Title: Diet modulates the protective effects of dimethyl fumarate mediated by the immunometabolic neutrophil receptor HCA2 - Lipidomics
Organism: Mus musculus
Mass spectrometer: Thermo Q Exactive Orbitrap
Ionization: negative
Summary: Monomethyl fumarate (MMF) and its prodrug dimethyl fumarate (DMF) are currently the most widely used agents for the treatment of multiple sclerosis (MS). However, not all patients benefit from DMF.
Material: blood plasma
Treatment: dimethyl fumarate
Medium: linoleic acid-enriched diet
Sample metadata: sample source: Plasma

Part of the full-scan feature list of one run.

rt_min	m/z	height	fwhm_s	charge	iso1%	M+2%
8.08	1038.485	2.5e5	10	-	-	-
8.08	880.533	1.8e5	17	-	-	-
8.08	1752.051	1.5e5	26	-	-	-
8.08	1948.050	6.4e4	16	-	-	-
8.13	719.488	2.2e5	17	-	-	-
8.13	873.672	1.2e5	16	-	-	-
8.13	1234.483	1.1e5	19	-	-	-
8.19	1080.539	1.8e5	16	1	51	-
8.19	906.548	1.6e5	13	-	-	-
8.19	1013.556	1.6e5	16	-	-	-
8.19	778.541	1.4e5	13	-	-	-
8.25	1004.508	7.3e5	11	1	51	-
8.25	728.524	6.2e5	16	1	40	-
8.25	1072.495	4.4e5	11	1	45	-
8.25	1140.483	2.8e5	11	-	-	-
8.25	1651.094	1.8e5	36	-	-	-
8.25	1786.068	1.3e5	43	-	-	-
8.25	1855.062	9.4e4	16	-	-	-
8.25	1788.072	8.2e4	16	-	-	-
8.30	1221.781	9.7e5	12	1	80	41
8.30	1054.523	4.9e5	12	-	-	-
8.30	1742.083	2.0e5	23	-	-	-
8.30	1123.513	1.6e5	13	-	-	-
8.30	734.533	1.4e5	19	-	-	-
8.30	882.549	1.3e5	19	-	-	-
8.35	1792.094	7.4e5	10	1	95	53
8.35	810.566	4.0e5	15	-	-	-
8.35	1757.088	3.5e5	20	1	76	65
8.35	1674.100	2.8e5	19	1	143	-
8.35	1700.107	2.5e5	26	1	96	-
8.35	1544.097	2.1e5	19	-	-	-
8.40	1689.100	9.0e5	16	1	100	61
8.40	2323.670	8.5e5	14	1	141	-
8.40	1503.109	6.6e5	12	1	81	-
8.40	840.532	6.1e5	16	1	67	48
8.40	1632.119	6.1e5	23	1	112	104
8.40	867.548	3.4e5	20	-	-	-
8.40	932.564	3.0e5	16	-	-	-
8.40	1620.118	2.2e5	10	-	-	-
8.40	1570.113	2.1e5	26	1	110	-
8.46	688.493	8.6e5	14	-	-	-
8.46	791.590	7.7e5	14	1	57	21
8.46	737.538	5.0e5	14	-	-	-
8.46	557.457	3.8e5	28	-	-	-
8.46	2351.672	2.3e5	14	-	-	-
8.46	2221.680	2.3e5	17	-	-	-
8.51	1750.117	6.8e5	14	1	104	60
8.51	1647.128	6.0e5	17	-	-	-
8.51	2384.689	5.2e5	14	1	169	-
8.51	2387.692	4.5e5	14	-	-	-
8.51	890.592	4.1e5	17	1	72	-
8.51	1521.084	3.7e5	28	1	93	-
8.51	1625.075	3.5e5	26	-	-	-
8.51	2452.677	3.4e5	14	1	125	77
8.51	2487.685	3.3e5	14	-	-	-
8.51	746.501	2.9e5	14	-	-	-
8.51	2489.689	2.9e5	14	-	-	-
8.51	1665.096	2.8e5	16	1	136	-
8.51	764.551	2.8e5	20	-	-	-
8.51	1715.110	2.6e5	17	-	-	-
8.51	2284.683	2.4e5	14	-	-	-
8.51	1655.097	1.7e5	27	-	-	-
8.57	1708.152	8.0e5	13	1	93	-
8.57	818.516	6.4e5	13	1	48	-
8.57	846.587	6.0e5	24	-	-	-
8.57	1012.551	5.9e5	13	-	-	-
8.57	1590.199	5.0e5	22	-	-	-
8.57	920.604	2.8e5	13	-	-	-
8.57	820.612	2.5e5	23	-	-	-
8.57	866.546	2.1e5	13	-	-	-
8.63	909.551	9.8e5	14	-	-	-
8.63	1479.111	8.9e5	14	-	-	-
8.63	836.581	5.1e5	10	-	-	-
8.63	1650.083	4.4e5	20	-	-	-
8.63	361.163	3.4e5	107	-	-	-
8.69	902.592	5.8e5	28	-	-	-
8.69	1548.094	2.5e5	14	-	-	-
8.75	2407.649	9.8e5	11	1	84	50
8.75	1632.117	7.9e5	22	1	93	-
8.75	1530.130	6.7e5	31	-	-	-
8.75	1744.094	5.4e5	18	1	82	-
8.75	962.536	5.2e5	14	-	-	-
8.75	1604.087	4.0e5	10	-	-	-
8.75	2315.655	2.9e5	14	-	-	-
8.81	2457.658	9.0e5	18	1	174	-
8.81	1556.148	5.7e5	18	-	-	-
8.81	303.232	3.0e5	29	-	-	-
8.81	2383.650	2.0e5	18	-	-	-
8.81	265.859	1.6e5	15	-	-	-
8.87	2485.678	9.6e5	15	-	-	-
8.87	843.548	5.5e5	15	-	-	-
8.87	1624.139	3.6e5	18	-	-	-
8.87	2433.668	3.5e5	18	-	-	-
8.87	1572.103	2.3e5	41	-	-	-
8.93	896.601	9.4e5	15	-	-	-
8.93	2331.682	4.5e5	18	-	-	-
9.00	1498.105	9.5e5	15	1	87	-
9.00	2435.676	5.8e5	29	1	160	-
9.05	257.637	1.0e6	10	-	-	-
9.05	257.748	6.9e5	10	-	-	-
9.05	1604.140	6.8e5	14	1	103	-
9.05	279.233	6.0e5	14	-	-	-
9.05	804.644	5.7e5	18	-	-	-
9.05	2376.654	4.6e5	29	-	-	-
9.05	2374.647	4.2e5	25	-	-	-
9.05	2255.643	3.1e5	22	-	-	-
9.11	689.560	1.1e6	14	-	-	-
9.11	792.528	9.6e5	18	-	-	-
9.11	794.531	5.3e5	18	-	-	-
9.11	509.457	5.1e5	15	-	-	-
9.11	873.555	3.8e5	32	-	-	-
9.11	2332.684	3.7e5	18	-	-	-
9.11	1577.115	2.9e5	22	-	-	-
9.11	260.415	2.3e5	14	-	-	-
9.17	810.526	8.6e5	18	-	-	-
9.17	674.514	8.4e5	15	-	-	-
9.17	1643.112	7.5e5	22	-	-	-
9.17	819.550	7.4e5	18	-	-	-
9.17	834.565	6.5e5	18	-	-	-
9.17	559.473	4.6e5	18	-	-	-
9.17	1667.105	4.3e5	18	-	-	-
9.17	1600.153	4.0e5	15	-	-	-
9.17	746.512	2.3e5	26	-	-	-
9.17	2401.666	1.8e5	25	1	152	-
9.24	872.602	1.0e6	19	1	56	-
9.24	832.586	9.1e5	19	-	-	-
9.24	828.511	8.4e5	11	-	-	-
9.24	2411.669	7.8e5	25	1	150	95
9.24	848.545	7.8e5	33	1	47	-
9.24	828.642	6.8e5	40	-	-	-
9.24	818.546	5.5e5	15	-	-	-
9.24	293.176	4.5e5	29	-	-	-
9.24	1645.109	3.4e5	19	-	-	-
9.24	1499.084	3.1e5	11	-	-	-
9.30	1524.091	8.0e5	19	-	-	-
9.30	2437.685	7.0e5	25	1	136	101
9.30	361.163	5.6e5	19	-	-	-
9.30	2507.691	2.9e5	36	-	-	-
9.30	860.581	1.7e5	15	-	-	-
9.36	1619.107	9.9e5	15	1	97	-
9.36	964.551	9.9e5	15	1	56	-
9.36	938.536	8.4e5	15	1	53	-
9.36	1722.113	7.6e5	15	1	87	-
9.36	1593.094	7.4e5	15	-	-	-
9.36	701.560	4.5e5	15	-	-	-
9.36	2462.695	1.8e5	33	1	214	-
9.42	825.613	3.1e5	15	-	-	-
9.48	1674.166	1.0e6	15	-	-	-
9.48	1649.168	8.7e5	18	1	126	62
9.48	1623.149	6.3e5	10	1	110	-
9.48	988.551	3.4e5	40	-	-	-
9.48	1648.156	3.4e5	14	-	-	-
9.53	736.578	1.0e6	15	-	-	-
9.53	2391.758	7.6e5	15	1	91	-
9.53	1704.141	7.0e5	26	1	108	-
9.53	2419.720	6.1e5	26	1	143	-
9.53	2364.744	6.0e5	15	1	123	-
9.53	896.603	4.9e5	18	-	-	-
9.53	1580.171	4.8e5	15	-	-	-
9.53	2513.708	4.1e5	15	-	-	-
9.53	1598.135	3.9e5	25	1	113	-
9.53	2434.728	3.0e5	25	1	62	-
9.53	2459.729	2.9e5	18	-	-	-
9.53	2488.707	2.2e5	36	1	207	-
9.53	1711.102	1.5e5	44	-	-	-
9.59	1631.107	8.4e5	18	1	95	-
9.59	1761.115	6.4e5	22	-	-	-
9.59	2522.685	4.0e5	18	1	91	-
9.59	2500.693	3.9e5	18	1	211	-
9.59	2427.680	3.8e5	26	1	81	63
9.59	2544.683	3.6e5	18	1	101	-
9.59	2450.700	3.3e5	15	1	103	-
9.59	2602.654	3.1e5	11	1	123	107
9.59	2568.672	2.5e5	18	-	-	-
9.59	967.552	1.8e5	15	-	-	-
9.59	760.550	1.1e5	29	-	-	-
9.66	2505.712	6.4e5	18	-	-	-
9.66	1686.169	5.6e5	18	1	84	-
9.66	1574.135	5.2e5	22	1	99	58
9.66	2577.653	4.9e5	15	1	122	-
9.66	1531.091	4.4e5	15	-	-	-
9.66	2520.674	4.0e5	25	-	-	-
9.66	2584.696	3.7e5	15	-	-	-
9.66	2471.735	3.4e5	18	1	90	-
9.66	1621.161	2.9e5	18	-	-	-
9.66	1631.198	2.8e5	15	1	116	-
9.66	2515.719	2.6e5	33	-	-	-
9.66	2549.690	2.6e5	25	1	67	-
9.66	2570.692	2.5e5	29	1	108	-
9.66	1777.135	2.1e5	22	-	-	-
9.66	2592.671	2.0e5	18	-	-	-
9.66	2628.679	1.8e5	18	-	-	-
9.72	819.577	8.5e5	18	-	-	-
9.72	1763.125	7.3e5	22	1	83	54
9.72	1021.525	6.0e5	29	1	61	-
9.72	750.548	5.5e5	11	1	52	-
9.72	1805.102	3.1e5	18	1	118	81
9.72	1787.130	3.1e5	14	1	110	-
9.72	898.616	2.5e5	33	1	63	-
9.72	2466.697	2.2e5	14	1	100	-
9.79	946.579	9.0e5	26	1	47	-
9.79	1625.157	4.7e5	18	-	-	-
9.79	676.529	3.9e5	14	-	-	-
9.79	1730.152	3.6e5	29	1	134	-
9.79	2491.718	2.7e5	29	-	-	-
9.79	2532.687	2.1e5	36	-	-	-
9.79	2534.697	1.9e5	42	-	-	-
9.79	1831.119	1.8e5	24	-	-	-
9.79	2614.681	1.8e5	21	-	-	-
9.79	2616.681	1.6e5	24	-	-	-
9.79	1799.146	1.6e5	18	-	-	-
9.79	844.563	1.6e5	32	-	-	-
9.84	867.596	9.0e5	18	1	66	-
9.84	780.556	8.2e5	14	1	56	-
9.84	1646.130	7.9e5	18	-	-	-
9.84	1749.124	5.3e5	26	-	-	-
9.84	1775.144	5.0e5	14	-	-	-
9.84	908.563	4.7e5	18	1	61	-
9.84	1751.133	2.2e5	36	-	-	-
9.84	1089.514	1.9e5	21	-	-	-
9.84	1725.119	1.7e5	20	-	-	-
9.90	990.567	8.7e5	24	1	49	19
9.90	1032.540	5.8e5	36	1	48	-
9.90	997.525	5.1e5	14	-	-	-
9.90	848.604	4.4e5	11	-	-	-
9.90	1713.107	3.4e5	14	1	94	-
9.90	919.617	2.4e5	14	-	-	-
9.90	934.582	2.2e5	17	-	-	-
9.90	1842.127	2.0e5	17	1	115	-
9.90	871.549	1.9e5	17	-	-	-
9.90	1781.098	1.8e5	14	1	101	-
9.96	777.541	8.1e5	10	-	-	-
9.96	708.547	4.1e5	13	-	-	-
9.96	1058.555	4.0e5	20	1	51	-
9.96	1100.526	2.7e5	25	-	-	-
9.96	702.546	2.1e5	32	1	48	-
9.96	938.535	2.0e5	20	-	-	-
9.96	825.549	1.3e5	13	-	-	-
10.02	832.513	6.6e5	13	-	-	-
10.02	816.516	2.6e5	21	-	-	-
10.02	405.190	1.6e5	14	-	-	-
10.07	948.556	7.3e5	13	-	-	-
10.07	952.552	5.2e5	13	-	-	-
10.07	774.544	4.5e5	9	-	-	-
10.07	361.163	4.5e5	36	-	-	-
10.07	1020.539	2.2e5	13	-	-	-
10.07	1801.142	1.7e5	18	-	-	-
10.07	1722.123	1.4e5	17	1	83	108
10.12	1691.169	7.3e5	14	1	56	-
10.12	1668.143	7.2e5	14	-	-	-
10.12	1607.184	4.6e5	10	-	-	-
10.12	1694.160	3.3e5	14	-	-	-
10.12	1736.130	2.8e5	10	-	-	-
10.12	1679.161	2.4e5	14	-	-	-
10.12	1760.161	2.1e5	18	-	-	-
10.12	672.498	1.9e5	13	-	-	-
10.12	1827.148	1.5e5	18	-	-	-
10.12	978.566	1.4e5	25	-	-	-
10.12	2458.736	1.2e5	19	1	96	-
10.19	1748.126	9.9e5	15	1	98	57
10.19	872.604	9.5e5	19	-	-	-
10.19	2395.724	9.3e5	19	1	153	-
10.19	1626.174	7.2e5	18	1	100	51
10.19	790.501	6.8e5	15	-	-	-
10.19	2463.713	6.3e5	22	1	138	-
10.19	2421.736	5.8e5	18	1	118	104
10.19	2406.743	5.0e5	12	-	-	-
10.19	910.580	4.5e5	22	1	54	-
10.19	1816.115	4.0e5	15	1	93	49
10.19	2531.695	3.6e5	15	1	115	-
10.19	845.564	3.5e5	15	-	-	-
10.19	782.572	3.5e5	40	1	39	-
10.19	2452.713	2.8e5	11	-	-	-
10.19	2599.676	1.5e5	28	-	-	-
10.19	1550.116	1.2e5	17	-	-	-
10.26	1666.185	7.7e5	14	1	35	-
10.26	2445.735	6.6e5	12	1	122	-
10.26	1648.187	4.4e5	18	-	-	-
10.26	1532.104	4.0e5	15	1	95	-
10.26	2489.721	3.4e5	19	1	138	-
10.26	1676.187	2.9e5	22	1	145	-
10.26	1558.114	2.1e5	28	-	-	-
10.32	1014.567	9.1e5	22	-	-	-
10.32	2473.750	6.0e5	18	1	68	50
10.32	1758.163	5.4e5	22	-	-	-
10.32	1716.193	4.6e5	12	-	-	-
10.32	2541.736	3.5e5	18	1	58	-
10.32	2513.727	3.4e5	16	1	162	-
10.32	1652.180	2.8e5	24	1	76	-
10.39	1562.131	8.5e5	10	1	111	-
10.39	1721.157	6.3e5	10	-	-	-
10.39	728.560	5.6e5	14	-	-	-
10.39	1656.143	5.0e5	14	-	-	-
10.39	1697.147	3.4e5	18	-	-	-
10.39	1746.159	3.1e5	22	1	75	-
10.39	865.619	2.3e5	14	-	-	-
10.39	2505.717	2.3e5	10	-	-	-
10.39	2437.728	2.2e5	36	-	-	-
10.39	2439.716	2.1e5	22	-	-	-
10.43	815.600	9.5e5	14	-	-	-
10.43	1671.143	8.3e5	10	1	84	59
10.43	940.552	7.6e5	22	-	-	-
10.43	851.628	6.5e5	14	-	-	-
10.43	836.582	5.9e5	14	-	-	-
10.43	2371.729	5.9e5	10	1	110	-
10.43	773.535	5.6e5	18	-	-	-
10.43	1603.163	4.7e5	30	-	-	-
10.43	2367.713	3.6e5	30	1	86	72
10.50	1509.008	7.5e5	16	2	158	-
10.50	1889.288	6.1e5	12	-	-	-
10.50	2347.714	5.5e5	15	1	120	-
10.50	2407.722	4.4e5	18	1	127	-
10.50	2345.706	3.0e5	15	-	-	-
10.50	1129.723	2.9e5	16	-	-	-
10.56	1495.999	8.1e5	16	-	-	-
10.56	1496.497	6.8e5	16	-	-	-
10.56	796.546	6.6e5	18	1	64	-
10.56	1554.123	6.6e5	16	1	63	62
10.56	821.566	6.0e5	19	-	-	-
10.56	2187.411	5.8e5	16	-	-	-
10.56	886.580	4.8e5	16	-	-	-
10.56	846.586	3.9e5	16	-	-	-
10.56	2460.696	3.2e5	16	-	-	-
10.56	2363.740	3.1e5	16	-	-	-
10.56	1495.499	2.8e5	16	-	-	-
10.63	2417.721	1.0e6	15	1	131	-
10.63	1604.173	5.0e5	18	-	-	-
10.63	1700.126	4.9e5	18	-	-	-
10.63	773.581	3.8e5	14	-	-	-
10.63	812.543	1.8e5	26	-	-	-
10.69	900.576	7.2e5	10	-	-	-
10.69	874.617	6.8e5	14	-	-	-
10.75	808.551	6.3e5	17	-	-	-
10.75	2441.726	4.6e5	10	-	-	-
10.75	2467.739	4.5e5	13	1	116	96
10.75	1629.185	4.4e5	17	-	-	-
10.80	2493.749	8.1e5	27	-	-	-
10.80	2491.738	5.8e5	13	-	-	-
10.80	936.598	5.6e5	16	-	-	-
10.80	2499.777	2.8e5	13	1	137	-
10.80	1602.142	2.5e5	13	-	-	-
10.80	948.595	2.0e5	17	-	-	-
10.80	1572.527	1.9e5	13	-	-	-
10.86	854.703	9.6e5	13	-	-	-
10.86	871.576	6.6e5	13	-	-	-
10.86	1678.202	6.3e5	13	1	99	64
10.86	795.516	6.0e5	13	-	-	-
10.86	854.459	5.6e5	13	-	-	-
10.86	896.604	2.7e5	13	-	-	-
10.86	1657.169	2.2e5	13	-	-	-
10.86	2465.760	2.2e5	13	-	-	-
10.86	1153.587	1.9e5	13	-	-	-
10.86	1625.195	1.8e5	14	-	-	-
10.86	782.535	1.7e5	13	-	-	-
10.86	1758.185	1.5e5	13	-	-	-
10.91	864.612	9.8e5	16	1	53	-
10.91	2610.736	5.8e5	14	-	-	-
10.91	2517.753	5.4e5	16	1	126	-
10.91	1803.166	3.4e5	14	-	-	-
10.91	2560.727	2.3e5	13	-	-	-
10.91	1652.190	2.0e5	13	1	107	-
10.97	814.597	9.0e5	20	1	63	-
10.97	840.612	6.8e5	14	-	-	-
10.97	2586.735	3.1e5	14	-	-	-
11.02	2494.751	6.6e5	27	1	129	79
11.02	1701.174	6.2e5	10	-	-	-
11.02	792.580	3.9e5	10	-	-	-
11.08	2376.754	1.0e6	23	-	-	-
11.08	2526.718	4.6e5	23	1	132	97
11.08	831.246	4.5e5	17	-	-	-
11.08	2378.760	3.4e5	20	-	-	-
11.08	830.965	2.3e5	20	-	-	-
11.14	266.981	1.0e6	17	-	-	-
11.14	267.092	8.3e5	17	-	-	-
11.14	266.869	7.1e5	17	3	71	-
11.14	774.546	6.5e5	17	1	67	-
11.14	1661.220	6.4e5	10	-	-	-
11.14	847.584	5.1e5	30	-	-	-
11.14	1502.117	4.8e5	13	1	104	-
11.14	872.606	4.8e5	17	1	41	-
11.14	875.570	4.5e5	23	-	-	-
11.14	404.298	4.1e5	13	-	-	-
11.14	279.233	3.8e5	13	-	-	-
11.14	404.047	3.8e5	17	-	-	-
11.14	699.497	3.3e5	17	-	-	-
11.14	266.972	3.1e5	13	-	-	-
11.14	838.558	2.3e5	50	-	-	-
11.14	2394.745	1.9e5	13	-	-	-
11.14	281.852	1.7e5	10	-	-	-
11.14	274.534	1.1e5	13	-	-	-
11.18	581.526	7.3e5	13	-	-	-
11.18	1606.167	5.8e5	20	1	91	77
11.18	584.525	5.2e5	13	-	-	-
11.18	2415.781	3.3e5	16	1	147	-
11.18	830.843	3.1e5	17	-	-	-
11.18	283.264	2.1e5	17	-	-	-
11.18	2419.761	2.0e5	16	-	-	-
11.18	274.646	1.1e5	17	-	-	-
11.25	1604.182	5.0e5	20	1	93	-
11.25	912.593	4.7e5	34	-	-	-
